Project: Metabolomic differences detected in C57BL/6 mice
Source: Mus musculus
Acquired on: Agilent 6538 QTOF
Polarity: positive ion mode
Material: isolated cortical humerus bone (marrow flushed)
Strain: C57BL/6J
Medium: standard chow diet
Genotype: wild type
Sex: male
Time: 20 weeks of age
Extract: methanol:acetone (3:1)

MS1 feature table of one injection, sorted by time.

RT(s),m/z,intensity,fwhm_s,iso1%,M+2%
85,647.432,5.9e3,12,-,-
85,587.171,4.7e3,20,-,-
85,531.128,3.8e3,19,-,-
85,687.537,3.3e3,15,-,-
85,463.252,2.9e3,14,-,-
85,399.214,2.0e3,20,-,-
86,776.558,4.8e3,15,62,-
86,719.348,4.6e3,12,-,-
86,531.120,4.5e3,16,-,-
86,616.459,3.8e3,8,-,-
86,748.536,3.2e3,11,59,-
86,488.144,3.0e3,27,-,-
86,498.021,2.9e3,10,-,-
86,631.208,2.3e3,19,-,-
86,244.121,2.0e3,15,-,-
88,418.076,8.0e3,23,-,-
88,341.113,7.8e3,18,-,-
88,553.103,5.6e3,11,-,-
88,620.273,3.6e3,7,-,-
88,242.131,2.8e3,14,-,-
88,481.192,2.4e3,12,-,-
88,417.244,2.1e3,11,-,-
89,374.247,4.2e3,22,-,-
89,480.186,2.7e3,29,-,-
90,325.030,4.6e3,25,-,-
90,403.024,3.5e3,20,-,-
90,469.056,3.4e3,8,-,-
90,348.163,2.4e3,10,-,-
92,738.200,3.7e3,19,-,-
92,849.411,3.5e3,8,-,-
92,389.113,2.6e3,15,-,-
92,508.045,2.4e3,19,-,-
93,160.127,5.9e3,10,-,-
93,343.107,5.7e3,15,-,-
93,401.051,4.3e3,29,-,-
93,240.176,3.9e3,19,-,-
93,242.136,2.8e3,8,-,-
93,609.149,2.2e3,5,-,-
93,567.253,1.8e3,22,-,-
94,414.266,8.1e3,16,-,-
